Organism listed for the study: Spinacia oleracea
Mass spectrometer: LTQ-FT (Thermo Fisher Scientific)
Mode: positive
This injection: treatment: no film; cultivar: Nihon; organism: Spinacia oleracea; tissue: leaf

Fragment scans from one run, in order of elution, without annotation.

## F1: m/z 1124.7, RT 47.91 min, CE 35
1066.5(100)
1065.6(37)
1106.6(25)
995.6(9)
1105.6(8)
1067.6(8)
1038.6(6)
994.7(4)
864.4(4)
1096.7(3)
949.5(3)
1037.5(2)
1107.6(2)

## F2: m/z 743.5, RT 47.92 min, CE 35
571.4(100)
655.8(53)
607.3(29)
693.3(21)
684.3(13)
608.2(11)
315.3(9)
646.2(9)
724.9(9)
311.2(8)
665.9(8)
725.5(8)
722.6(8)
693.9(7)
609.3(7)
650.9(7)
515.5(4)
519.7(4)
708.4(4)
335.4(4)
679.9(4)
699.6(4)

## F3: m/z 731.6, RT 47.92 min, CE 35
713.4(100)
590.6(12)
700.3(3)
654.5(3)
502.4(3)
449.0(3)
453.3(3)
576.5(2)

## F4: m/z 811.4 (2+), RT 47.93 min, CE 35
736.6(100)
680.1(77)
737.4(26)
666.1(22)
1165.5(18)
1164.4(18)
722.6(15)
681.0(14)
788.6(12)
1222.4(11)
1221.4(11)
787.8(11)
666.8(10)
793.9(8)
1065.4(8)
1066.4(6)
1166.5(6)
994.4(6)
793.3(5)
728.2(5)
727.6(5)
995.5(4)

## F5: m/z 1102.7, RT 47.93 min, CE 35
666.2(100)
665.2(89)
1084.4(32)
648.2(25)
486.2(24)
1044.4(19)
647.2(17)
1043.7(10)
485.2(10)
608.4(9)
339.1(9)
607.1(7)
893.3(7)
834.2(7)
536.3(6)
892.3(5)
598.4(5)
487.2(5)
971.2(5)
392.2(5)
875.2(4)
504.1(4)

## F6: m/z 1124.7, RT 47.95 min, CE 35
1066.5(100)
1065.5(52)
1106.6(24)
1105.6(11)
995.5(8)
1067.6(7)
1038.6(7)
994.5(5)
1096.6(4)
864.5(3)
1037.7(3)
863.5(3)
949.5(2)
899.5(2)

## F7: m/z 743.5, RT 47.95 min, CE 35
571.4(100)
693.5(24)
655.8(24)
607.3(20)
707.5(10)
694.1(9)
656.6(8)
335.2(8)
311.3(6)
680.5(5)
679.2(5)
646.8(4)
602.5(4)
585.1(4)
727.7(4)
528.3(4)
694.7(4)
628.7(4)
329.2(3)
465.2(3)
396.4(3)
479.5(3)

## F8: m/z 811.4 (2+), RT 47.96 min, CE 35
736.6(100)
680.1(65)
666.1(24)
737.4(20)
680.9(17)
1165.5(17)
1164.5(16)
722.7(16)
1221.5(9)
788.5(9)
1066.4(9)
1222.5(8)
1065.3(8)
787.7(8)
793.1(7)
727.6(6)
1166.4(6)
667.0(5)
793.9(5)
723.4(5)
994.3(4)
308.2(3)

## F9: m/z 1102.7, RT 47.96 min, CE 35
666.2(100)
665.2(68)
1084.4(37)
648.2(29)
1044.3(29)
486.2(28)
647.2(21)
485.2(15)
892.4(11)
607.0(11)
608.2(11)
339.2(9)
989.0(7)
504.3(6)
893.2(6)
1083.4(5)
487.2(5)
834.2(5)
1043.4(5)
971.2(4)
875.2(4)
536.2(3)

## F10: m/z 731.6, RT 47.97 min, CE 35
713.4(100)
590.4(8)
589.4(8)
383.2(3)
654.3(3)

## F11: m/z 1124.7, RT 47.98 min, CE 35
1066.5(100)
1065.5(66)
1106.6(26)
1105.5(15)
995.5(9)
1067.6(6)
1038.6(6)
994.5(6)
1037.5(4)
1096.6(4)
864.4(4)
863.3(3)
1095.5(2)

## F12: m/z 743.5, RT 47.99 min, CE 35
571.4(100)
311.4(15)
693.6(15)
602.9(14)
589.6(12)
608.2(10)
725.2(10)
317.3(9)
666.2(9)
335.3(8)
607.2(7)
656.4(6)
678.8(5)
261.4(5)
694.3(5)
646.7(5)
237.4(5)
655.7(5)
241.4(5)
684.3(5)
515.4(5)
315.2(4)

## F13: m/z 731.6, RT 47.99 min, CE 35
713.3(100)
590.5(23)
654.1(10)
572.2(6)
391.3(5)
685.4(4)
495.0(3)
530.6(3)
505.0(3)
589.1(3)
714.0(2)

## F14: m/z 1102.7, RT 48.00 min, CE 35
666.3(100)
665.3(82)
1084.6(35)
647.4(26)
485.3(26)
1044.3(26)
486.2(25)
648.3(23)
1084.0(15)
607.2(11)
487.3(9)
989.4(7)
892.3(6)
608.2(6)
536.2(6)
537.3(6)
893.3(6)
372.2(6)
340.2(5)
633.4(5)
504.3(5)
339.3(4)

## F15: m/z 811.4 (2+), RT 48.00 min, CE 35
736.6(100)
680.1(63)
666.1(22)
1164.4(21)
737.4(18)
788.1(17)
1165.5(16)
680.8(13)
723.1(12)
1222.5(11)
722.5(10)
1221.5(9)
1066.4(8)
1065.4(7)
727.7(7)
793.9(6)
1166.4(6)
667.0(6)
793.0(5)
994.4(5)
788.9(3)
308.1(3)

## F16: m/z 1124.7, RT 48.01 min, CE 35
1066.6(100)
1065.7(63)
1106.6(31)
1105.5(10)
995.5(10)
1067.5(7)
1038.6(6)
994.5(5)
864.5(4)
1037.6(3)
1096.6(3)
863.6(3)
1062.6(2)
949.6(2)

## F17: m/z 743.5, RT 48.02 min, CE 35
571.4(100)
693.4(25)
725.1(22)
680.0(19)
646.9(19)
607.3(13)
608.1(13)
656.3(12)
317.3(11)
515.2(9)
694.0(7)
702.8(6)
335.0(6)
687.6(6)
682.2(5)
609.5(5)
311.4(4)
645.2(4)
532.1(4)
395.5(4)
602.1(4)
371.4(4)

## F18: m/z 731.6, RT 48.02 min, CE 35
713.4(100)
589.3(16)
548.6(8)
590.3(8)
654.4(7)
530.5(4)
351.3(4)
310.1(3)
332.3(3)
449.3(3)
571.4(3)
692.0(3)
523.3(2)
255.3(2)
292.5(2)
697.0(2)

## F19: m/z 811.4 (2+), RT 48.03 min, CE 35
736.6(100)
680.1(68)
737.4(20)
1164.5(19)
666.0(17)
722.6(17)
1165.5(14)
681.0(11)
788.5(10)
1221.4(10)
793.7(9)
1065.3(8)
787.8(8)
1222.4(7)
994.3(7)
1066.4(6)
727.6(6)
666.9(5)
1166.5(4)
728.5(3)
723.3(3)
308.2(3)

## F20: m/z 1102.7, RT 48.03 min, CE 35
666.2(100)
665.2(74)
1084.5(39)
648.3(27)
647.3(24)
486.2(23)
485.2(21)
1044.4(20)
608.3(16)
892.3(10)
971.4(9)
607.2(9)
504.3(9)
989.5(7)
1083.8(7)
339.2(7)
893.3(7)
1043.8(5)
487.2(5)
874.9(5)
391.1(4)
505.3(4)

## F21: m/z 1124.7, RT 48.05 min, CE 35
1066.5(100)
1106.6(24)
1065.5(23)
995.5(8)
1105.7(7)
1067.6(7)
1038.6(7)
1096.6(4)
864.5(4)
949.6(2)
863.5(2)

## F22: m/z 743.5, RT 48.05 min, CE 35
571.4(100)
693.6(25)
607.3(18)
728.0(15)
656.3(12)
725.2(11)
655.6(11)
608.2(10)
681.5(8)
647.0(8)
465.3(6)
581.5(5)
683.2(5)
635.8(5)
351.3(5)
723.1(5)
665.9(5)
515.2(5)
645.4(5)
335.2(3)
483.8(3)
499.6(3)

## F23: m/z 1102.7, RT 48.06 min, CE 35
666.3(100)
665.2(82)
1084.6(36)
1044.5(32)
647.3(30)
486.2(28)
648.3(24)
485.4(23)
608.2(11)
892.3(10)
893.2(10)
487.2(9)
339.2(8)
971.5(8)
607.2(8)
1043.5(7)
1083.7(6)
391.3(5)
340.2(5)
989.5(5)
632.2(5)
599.2(5)

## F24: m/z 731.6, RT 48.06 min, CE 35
713.4(100)
654.2(8)
590.4(4)
589.5(3)
503.5(2)
688.6(2)
606.7(2)

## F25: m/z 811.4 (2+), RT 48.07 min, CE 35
736.6(100)
680.0(70)
666.0(21)
1164.4(21)
737.4(19)
722.6(19)
1165.5(14)
788.6(12)
680.8(10)
1065.4(10)
1221.5(9)
787.8(8)
793.6(7)
1222.5(7)
1066.4(6)
1166.5(6)
994.4(5)
727.7(5)
666.9(4)
723.5(4)
308.2(3)
995.4(3)

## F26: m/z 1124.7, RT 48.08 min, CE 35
1066.6(100)
1065.5(37)
1106.6(29)
995.6(8)
1067.6(8)
1105.5(8)
1038.5(6)
994.6(4)
949.6(3)
864.4(3)
1096.5(3)
863.5(2)
1062.6(2)
1037.5(2)

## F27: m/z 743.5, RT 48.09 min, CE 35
571.3(100)
693.5(51)
607.3(25)
656.1(24)
727.5(14)
687.5(13)
680.0(13)
725.1(12)
535.4(11)
646.7(8)
602.5(7)
608.5(7)
335.3(5)
317.3(5)
716.4(4)
722.1(4)
311.4(4)
726.3(4)
694.3(3)
479.6(3)
589.8(3)
666.3(3)

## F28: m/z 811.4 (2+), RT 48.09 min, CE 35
737.0(100)
680.0(92)
736.2(57)
722.6(28)
1164.4(24)
666.5(23)
788.2(21)
1165.4(20)
681.0(17)
793.3(15)
1221.5(15)
665.8(15)
1222.6(11)
1065.4(10)
1066.4(9)
727.6(7)
1166.4(7)
994.4(7)
723.4(5)
308.1(5)
788.9(5)
728.5(4)

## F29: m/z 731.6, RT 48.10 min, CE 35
713.4(100)
589.5(11)
654.4(7)
377.5(4)
714.6(4)
590.6(4)
276.9(3)
559.7(2)
606.7(2)
530.4(2)

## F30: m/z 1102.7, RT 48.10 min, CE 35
666.2(100)
665.3(61)
1084.5(34)
648.1(23)
1044.3(23)
647.2(23)
486.2(21)
485.3(17)
608.3(10)
893.3(9)
989.3(8)
487.3(7)
339.2(6)
607.1(6)
504.3(6)
1043.5(6)
892.3(6)
1083.4(3)
875.4(3)
514.2(3)
971.4(3)
891.6(3)

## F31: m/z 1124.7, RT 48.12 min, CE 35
1066.5(100)
1065.5(65)
1106.5(27)
1105.6(14)
995.5(7)
1067.6(7)
1038.6(6)
994.5(6)
1096.5(3)
863.3(3)
1037.6(3)
864.4(3)
949.6(2)
1062.7(2)
899.6(2)
898.5(2)

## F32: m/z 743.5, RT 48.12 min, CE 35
571.3(100)
693.3(29)
335.0(19)
684.4(11)
694.2(10)
724.7(9)
311.3(7)
656.7(7)
379.2(6)
679.9(6)
608.5(5)
396.5(4)
317.3(4)
605.1(4)
353.0(4)
335.6(3)
469.1(3)
431.3(3)
522.8(3)
665.5(3)
711.3(3)
261.5(3)

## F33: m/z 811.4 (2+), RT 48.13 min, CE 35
737.0(100)
680.1(84)
736.3(52)
666.0(24)
1165.5(22)
722.6(21)
1164.4(20)
681.0(18)
788.1(16)
1222.4(14)
1221.4(11)
1065.4(10)
1066.5(10)
793.5(10)
666.9(8)
1166.6(7)
727.7(7)
723.4(6)
994.3(6)
788.9(5)
728.6(5)
995.2(4)

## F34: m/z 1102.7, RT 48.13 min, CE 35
666.3(100)
665.2(71)
1084.5(50)
648.3(28)
486.3(28)
1044.5(25)
485.4(18)
647.1(18)
608.3(12)
487.2(11)
1043.9(10)
892.4(9)
607.3(9)
505.2(7)
339.2(7)
893.4(5)
989.4(5)
633.4(5)
971.4(5)
340.2(5)
746.3(5)
357.1(4)

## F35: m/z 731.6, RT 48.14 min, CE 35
713.4(100)
589.2(17)
505.6(10)
654.3(8)
597.3(7)
606.7(7)
646.2(6)
699.4(6)
409.3(5)
681.7(5)
696.3(5)
227.1(5)
429.6(4)
717.0(4)
668.6(3)
590.2(2)
402.3(2)
530.6(2)
624.2(2)

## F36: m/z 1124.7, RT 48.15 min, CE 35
1066.5(100)
1065.5(44)
1106.6(25)
1105.6(9)
995.5(8)
1038.5(6)
1067.7(6)
994.5(4)
864.5(4)
863.4(3)
1096.5(3)
1107.6(3)

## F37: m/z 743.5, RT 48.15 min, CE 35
571.4(100)
693.5(40)
607.2(23)
656.1(16)
680.9(10)
335.2(8)
317.2(8)
311.1(8)
661.7(7)
694.3(7)
684.2(7)
724.8(6)
649.6(5)
725.4(4)
608.3(4)
309.0(4)
646.4(4)
401.4(4)
602.4(3)
672.6(3)
605.9(3)
722.4(3)

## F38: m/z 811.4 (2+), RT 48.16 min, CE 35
736.9(100)
736.2(79)
680.4(70)
679.7(55)
1164.5(32)
722.6(26)
666.4(22)
788.1(22)
1165.5(20)
665.8(19)
1222.5(15)
1221.4(14)
1065.3(11)
793.5(11)
1066.4(9)
994.3(8)
727.6(8)
788.9(7)
723.4(7)
308.2(6)
1166.4(6)
728.3(5)

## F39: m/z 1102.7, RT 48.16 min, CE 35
665.2(100)
666.3(86)
1084.6(35)
486.2(32)
647.2(28)
648.4(24)
485.2(23)
1044.5(17)
1083.5(12)
339.2(12)
892.3(10)
893.4(9)
607.4(9)
1043.9(8)
487.0(8)
608.3(7)
971.5(6)
514.3(5)
989.4(5)
536.2(4)
372.3(4)
874.4(3)

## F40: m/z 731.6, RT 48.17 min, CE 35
713.4(100)
654.3(12)
590.4(9)
589.5(9)
592.6(4)
714.3(3)
642.5(3)
548.1(2)
530.6(2)

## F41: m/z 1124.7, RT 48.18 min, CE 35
1066.5(100)
1065.7(41)
1106.6(30)
995.5(10)
1067.5(8)
1105.6(7)
1038.6(6)
864.5(4)
994.4(3)
1096.7(3)
949.6(3)
899.6(3)
1107.6(2)

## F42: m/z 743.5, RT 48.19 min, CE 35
571.5(100)
607.3(21)
725.1(19)
646.4(13)
608.1(12)
311.5(11)
707.4(8)
728.1(8)
684.7(7)
693.2(7)
511.2(5)
725.7(5)
723.4(5)
609.2(5)
274.3(4)
481.4(4)
678.5(4)
656.0(4)
335.2(3)
602.6(3)
277.4(3)
515.4(3)

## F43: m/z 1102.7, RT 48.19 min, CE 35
666.3(100)
665.3(92)
1044.3(32)
1084.5(32)
648.3(26)
486.3(20)
485.3(12)
647.3(12)
608.2(12)
892.4(10)
989.4(9)
860.2(9)
746.3(8)
487.3(8)
607.2(6)
392.2(6)
893.3(6)
875.3(6)
505.3(5)
835.3(5)
357.3(5)
834.3(5)

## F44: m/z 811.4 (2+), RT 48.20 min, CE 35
736.9(100)
680.1(85)
736.3(53)
666.1(25)
722.7(23)
1164.4(23)
1165.4(22)
788.2(17)
681.1(15)
1222.5(13)
1221.5(10)
1065.4(9)
728.0(9)
793.6(9)
1066.4(8)
1166.4(7)
667.0(7)
788.9(6)
994.4(5)
995.5(5)
727.3(4)
308.2(4)

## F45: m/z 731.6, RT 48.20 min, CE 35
713.3(100)
590.4(14)
589.7(11)
654.0(10)
354.7(6)
714.3(6)
654.7(4)
471.3(4)
633.2(3)
549.6(3)
601.5(3)
611.2(3)
606.2(3)
294.2(3)
395.2(2)
686.5(2)
649.5(2)
685.4(2)

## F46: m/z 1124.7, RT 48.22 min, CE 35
1066.6(100)
1065.7(47)
1106.6(27)
1105.6(10)
1067.6(10)
995.6(8)
1038.5(7)
994.6(5)
1096.5(4)
864.4(3)
949.5(3)
863.3(3)
1037.6(2)
1062.6(2)

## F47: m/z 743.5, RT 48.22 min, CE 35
571.4(100)
693.6(41)
607.4(30)
725.3(13)
497.6(9)
684.0(8)
487.2(8)
680.0(8)
315.3(8)
655.9(7)
471.2(6)
335.1(6)
601.5(5)
299.2(5)
724.7(5)
656.7(5)
311.1(4)
317.3(4)
666.4(4)
606.8(4)
590.5(4)
627.2(4)

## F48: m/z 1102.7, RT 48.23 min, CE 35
666.3(100)
665.2(68)
1084.6(41)
1044.2(41)
648.3(32)
647.1(22)
486.2(20)
485.3(15)
608.3(14)
607.3(12)
632.3(7)
892.3(7)
893.2(6)
339.2(5)
505.3(5)
971.3(5)
989.2(5)
504.3(5)
1074.3(4)
746.3(4)
392.3(4)
487.3(4)

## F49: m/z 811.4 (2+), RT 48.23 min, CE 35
736.5(100)
680.1(69)
737.4(22)
1164.4(21)
722.6(20)
788.1(20)
1165.5(20)
666.4(16)
680.9(15)
665.7(10)
1065.3(9)
1222.4(9)
727.7(8)
1221.5(8)
793.5(8)
1066.4(5)
723.4(5)
994.3(5)
1223.5(4)
308.2(3)
789.1(3)
1166.4(3)

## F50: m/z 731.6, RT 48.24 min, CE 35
713.3(100)
654.5(6)
676.9(6)
590.1(5)
469.4(5)
344.9(5)
610.7(4)
590.8(4)
589.2(3)
396.2(3)
453.2(3)
473.3(2)

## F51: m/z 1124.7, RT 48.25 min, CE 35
1066.6(100)
1065.7(30)
1106.6(27)
1067.5(9)
995.5(9)
1105.7(6)
1038.6(6)
1096.7(4)
864.4(3)
994.5(3)
1062.7(2)
949.6(2)
863.4(2)

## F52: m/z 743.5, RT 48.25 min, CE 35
571.3(100)
693.7(25)
607.3(24)
655.7(14)
656.4(12)
684.1(9)
311.4(9)
725.3(6)
405.3(5)
721.9(4)
609.4(4)
280.2(3)
611.4(3)
680.0(3)
317.2(3)
589.8(2)
572.0(2)
726.5(2)
645.2(2)
464.8(2)
707.7(2)
497.6(2)

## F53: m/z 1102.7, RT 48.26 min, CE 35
666.3(100)
665.2(65)
1084.5(41)
648.3(30)
1044.5(26)
486.3(26)
647.2(20)
485.3(14)
607.3(10)
608.4(9)
893.4(7)
746.3(7)
514.3(6)
971.4(6)
487.2(6)
339.1(5)
1083.7(5)
892.5(5)
357.2(4)
504.1(4)
860.3(4)
1043.3(4)

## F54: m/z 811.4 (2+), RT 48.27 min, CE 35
736.6(100)
680.1(69)
737.4(26)
666.1(22)
680.9(19)
1164.5(19)
723.0(17)
1165.5(16)
788.1(14)
1065.4(11)
1222.4(10)
793.5(9)
1066.4(9)
722.3(9)
1221.4(9)
727.6(6)
1166.4(5)
788.9(5)
1223.5(5)
994.3(4)
666.9(4)
995.4(4)

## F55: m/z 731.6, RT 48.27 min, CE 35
713.3(100)
590.5(10)
589.5(9)
654.1(7)
617.3(3)
602.8(3)
539.0(3)
505.8(2)

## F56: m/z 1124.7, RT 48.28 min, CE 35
1066.6(100)
1065.6(51)
1106.6(28)
1105.6(11)
995.6(10)
1067.6(7)
1038.6(6)
994.5(5)
864.4(4)
1096.6(3)
1037.6(3)
949.6(3)
863.4(2)

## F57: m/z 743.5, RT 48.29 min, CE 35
571.5(100)
607.2(14)
694.1(10)
693.4(9)
609.4(9)
679.9(8)
605.8(7)
723.1(6)
335.3(6)
646.7(6)
683.6(6)
655.8(5)
687.6(5)
570.7(5)
311.1(4)
647.7(4)
700.4(4)
566.5(4)
261.2(3)
657.5(3)
317.2(3)
448.1(2)

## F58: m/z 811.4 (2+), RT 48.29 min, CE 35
736.7(100)
680.1(59)
737.5(21)
666.2(19)
1164.5(18)
1165.5(16)
722.7(15)
788.3(14)
680.9(10)
1222.5(9)
727.9(8)
1065.5(7)
793.0(7)
1221.5(7)
667.0(7)
723.4(6)
1066.4(6)
794.0(6)
1166.5(5)
994.5(4)
736.0(3)
308.3(3)

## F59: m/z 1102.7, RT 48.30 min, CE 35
666.3(100)
665.3(87)
648.2(34)
1084.6(31)
647.2(29)
1044.4(28)
486.2(20)
485.3(17)
607.4(14)
1083.5(12)
608.2(11)
892.3(7)
893.3(7)
505.3(6)
504.1(6)
339.1(6)
487.1(5)
971.5(5)
875.2(5)
391.4(4)
537.4(4)
599.3(4)

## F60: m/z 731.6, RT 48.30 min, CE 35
713.3(100)
654.2(16)
590.5(12)
589.4(8)
633.4(3)
231.3(3)
530.4(3)
577.4(2)
